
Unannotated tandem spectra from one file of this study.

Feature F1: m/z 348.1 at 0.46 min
| m/z | rel. int. |
|---|---|
| 58.6 | 100 |
| 74.5 | 95 |
| 80.1 | 89 |
| 86.9 | 89 |
| 101.8 | 99 |
| 149.0 | 94 |
| 151.1 | 98 |
| 173.2 | 92 |
| 273.2 | 90 |
| 282.3 | 94 |

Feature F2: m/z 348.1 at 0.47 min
| m/z | rel. int. |
|---|---|
| 62.0 | 57 |
| 66.5 | 47 |
| 69.0 | 57 |
| 127.0 | 55 |
| 149.9 | 57 |
| 220.2 | 100 |
| 266.6 | 65 |

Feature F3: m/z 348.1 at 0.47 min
| m/z | rel. int. |
|---|---|
| 51.6 | 14 |
| 52.5 | 16 |
| 79.4 | 19 |
| 90.7 | 17 |
| 99.8 | 17 |
| 111.0 | 15 |
| 216.7 | 100 |

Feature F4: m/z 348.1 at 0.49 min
| m/z | rel. int. |
|---|---|
| 66.0 | 85 |
| 88.7 | 97 |
| 92.8 | 79 |
| 109.3 | 78 |
| 115.0 | 86 |
| 117.4 | 81 |
| 220.2 | 96 |
| 249.7 | 100 |
| 262.8 | 86 |
| 310.3 | 86 |

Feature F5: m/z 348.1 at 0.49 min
| m/z | rel. int. |
|---|---|
| 51.6 | 92 |
| 65.8 | 72 |
| 86.2 | 81 |
| 92.3 | 77 |
| 110.2 | 89 |
| 128.7 | 82 |
| 154.3 | 80 |
| 180.3 | 77 |
| 232.4 | 100 |

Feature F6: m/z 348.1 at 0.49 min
| m/z | rel. int. |
|---|---|
| 136.5 | 23 |
| 174.0 | 23 |
| 175.3 | 24 |
| 204.9 | 23 |
| 216.7 | 100 |
| 229.2 | 24 |
| 307.2 | 21 |

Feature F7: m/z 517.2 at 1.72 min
| m/z | rel. int. |
|---|---|
| 59.0 | 26 |
| 89.0 | 27 |
| 98.3 | 15 |
| 101.0 | 18 |
| 110.4 | 14 |
| 110.5 | 14 |
| 215.3 | 100 |
| 309.2 | 17 |
| 481.2 | 22 |

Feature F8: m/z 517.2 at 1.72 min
| m/z | rel. int. |
|---|---|
| 58.5 | 51 |
| 59.0 | 100 |
| 71.0 | 67 |
| 89.0 | 95 |
| 101.0 | 60 |
| 110.8 | 51 |
| 220.2 | 80 |
| 221.2 | 54 |

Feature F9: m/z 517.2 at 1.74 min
| m/z | rel. int. |
|---|---|
| 54.5 | 56 |
| 75.7 | 66 |
| 99.3 | 63 |
| 201.0 | 80 |
| 203.5 | 69 |
| 220.2 | 100 |
| 359.9 | 64 |
| 385.8 | 67 |

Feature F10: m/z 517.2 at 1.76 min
| m/z | rel. int. |
|---|---|
| 62.8 | 71 |
| 146.6 | 68 |
| 147.3 | 70 |
| 154.1 | 68 |
| 157.2 | 66 |
| 162.8 | 66 |
| 220.2 | 100 |
| 258.8 | 79 |
| 259.5 | 84 |

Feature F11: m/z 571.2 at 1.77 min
| m/z | rel. int. |
|---|---|
| 99.0 | 23 |
| 123.0 | 20 |
| 165.1 | 29 |
| 195.1 | 8 |
| 207.1 | 24 |
| 215.1 | 22 |
| 215.1 | 15 |
| 285.1 | 16 |
| 387.1 | 10 |
| 415.1 | 100 |

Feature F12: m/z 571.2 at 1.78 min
| m/z | rel. int. |
|---|---|
| 99.0 | 84 |
| 123.0 | 52 |
| 136.1 | 20 |
| 137.1 | 21 |
| 164.0 | 27 |
| 165.1 | 100 |
| 179.1 | 19 |
| 191.1 | 18 |
| 207.1 | 26 |
| 220.2 | 21 |

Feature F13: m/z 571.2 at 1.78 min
| m/z | rel. int. |
|---|---|
| 58.0 | 12 |
| 90.5 | 14 |
| 111.9 | 11 |
| 143.8 | 13 |
| 165.1 | 17 |
| 215.1 | 100 |
| 304.3 | 18 |
| 415.1 | 83 |

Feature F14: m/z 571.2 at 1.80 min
| m/z | rel. int. |
|---|---|
| 50.3 | 63 |
| 51.9 | 55 |
| 75.4 | 65 |
| 122.0 | 100 |
| 220.2 | 81 |
| 298.3 | 79 |
| 301.2 | 73 |

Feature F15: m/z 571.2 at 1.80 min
| m/z | rel. int. |
|---|---|
| 109.2 | 12 |
| 191.1 | 12 |
| 203.3 | 11 |
| 215.1 | 100 |
| 257.1 | 12 |
| 304.3 | 13 |
| 355.1 | 12 |
| 393.3 | 12 |
| 415.1 | 28 |

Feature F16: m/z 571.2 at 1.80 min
| m/z | rel. int. |
|---|---|
| 55.8 | 69 |
| 56.1 | 68 |
| 61.4 | 70 |
| 85.7 | 82 |
| 170.3 | 69 |
| 198.3 | 71 |
| 220.3 | 69 |
| 248.1 | 68 |
| 369.1 | 100 |
| 388.2 | 72 |

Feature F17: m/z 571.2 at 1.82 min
| m/z | rel. int. |
|---|---|
| 54.1 | 15 |
| 56.5 | 15 |
| 79.2 | 16 |
| 79.8 | 15 |
| 117.0 | 15 |
| 133.2 | 18 |
| 215.1 | 35 |
| 215.1 | 100 |
| 304.3 | 36 |
| 352.5 | 17 |

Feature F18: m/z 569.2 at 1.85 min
| m/z | rel. int. |
|---|---|
| 50.3 | 14 |
| 63.6 | 14 |
| 69.9 | 15 |
| 74.7 | 13 |
| 130.5 | 16 |
| 138.8 | 14 |
| 215.1 | 100 |
| 304.3 | 25 |
| 375.0 | 14 |
| 415.1 | 26 |

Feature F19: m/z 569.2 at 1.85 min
| m/z | rel. int. |
|---|---|
| 56.9 | 49 |
| 129.1 | 56 |
| 207.8 | 74 |
| 220.2 | 100 |
| 250.4 | 64 |
| 390.0 | 61 |
| 421.2 | 57 |

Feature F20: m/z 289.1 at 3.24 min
| m/z | rel. int. |
|---|---|
| 97.0 | 28 |
| 131.0 | 63 |
| 147.0 | 81 |
| 159.0 | 20 |
| 175.0 | 100 |
| 192.7 | 14 |
| 217.6 | 17 |
| 217.6 | 23 |
| 217.7 | 14 |
| 289.2 | 21 |

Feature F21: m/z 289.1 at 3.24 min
| m/z | rel. int. |
|---|---|
| 94.7 | 29 |
| 97.0 | 54 |
| 103.0 | 100 |
| 119.0 | 45 |
| 124.9 | 26 |
| 131.0 | 42 |
| 132.4 | 26 |
| 147.0 | 37 |
| 218.0 | 26 |
| 220.2 | 44 |

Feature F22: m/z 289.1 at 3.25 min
| m/z | rel. int. |
|---|---|
| 68.8 | 12 |
| 69.2 | 12 |
| 97.0 | 25 |
| 103.0 | 12 |
| 131.0 | 67 |
| 147.0 | 100 |
| 175.0 | 17 |
| 220.2 | 20 |
| 267.9 | 14 |
| 271.2 | 14 |

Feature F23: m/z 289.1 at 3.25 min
| m/z | rel. int. |
|---|---|
| 85.0 | 16 |
| 97.0 | 29 |
| 131.0 | 32 |
| 147.0 | 92 |
| 159.0 | 28 |
| 175.0 | 100 |
| 201.9 | 15 |
| 217.6 | 67 |
| 271.2 | 20 |
| 277.8 | 16 |

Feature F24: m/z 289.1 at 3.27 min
| m/z | rel. int. |
|---|---|
| 58.2 | 43 |
| 82.2 | 49 |
| 84.0 | 49 |
| 97.0 | 59 |
| 119.0 | 49 |
| 131.0 | 82 |
| 147.0 | 55 |
| 152.3 | 53 |
| 169.5 | 49 |
| 220.2 | 100 |

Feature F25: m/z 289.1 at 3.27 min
| m/z | rel. int. |
|---|---|
| 60.8 | 17 |
| 97.0 | 32 |
| 131.0 | 80 |
| 147.0 | 45 |
| 159.0 | 44 |
| 175.0 | 100 |
| 195.3 | 19 |
| 217.6 | 75 |
| 217.6 | 22 |
| 241.5 | 21 |

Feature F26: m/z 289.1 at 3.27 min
| m/z | rel. int. |
|---|---|
| 59.8 | 17 |
| 71.9 | 19 |
| 117.3 | 18 |
| 131.0 | 95 |
| 147.0 | 100 |
| 159.0 | 21 |
| 190.9 | 19 |
| 220.2 | 19 |
| 220.2 | 25 |
| 275.5 | 18 |

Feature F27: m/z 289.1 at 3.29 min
| m/z | rel. int. |
|---|---|
| 51.9 | 20 |
| 103.0 | 100 |
| 107.8 | 21 |
| 119.0 | 76 |
| 131.0 | 27 |
| 140.6 | 20 |
| 147.0 | 46 |
| 203.5 | 25 |
| 219.3 | 22 |
| 220.2 | 27 |

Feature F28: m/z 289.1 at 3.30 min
| m/z | rel. int. |
|---|---|
| 69.8 | 13 |
| 74.5 | 15 |
| 79.9 | 15 |
| 97.0 | 22 |
| 103.0 | 14 |
| 131.0 | 92 |
| 147.0 | 100 |
| 159.0 | 13 |
| 175.0 | 25 |
| 220.2 | 27 |

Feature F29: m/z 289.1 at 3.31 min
| m/z | rel. int. |
|---|---|
| 54.9 | 52 |
| 63.4 | 41 |
| 92.7 | 49 |
| 97.0 | 63 |
| 103.0 | 100 |
| 104.5 | 46 |
| 119.0 | 80 |
| 147.0 | 81 |
| 186.8 | 39 |
| 220.2 | 88 |

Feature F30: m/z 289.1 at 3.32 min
| m/z | rel. int. |
|---|---|
| 55.6 | 18 |
| 59.3 | 17 |
| 66.0 | 17 |
| 68.4 | 17 |
| 92.0 | 18 |
| 97.0 | 19 |
| 97.2 | 16 |
| 131.0 | 85 |
| 147.0 | 100 |
| 220.2 | 21 |
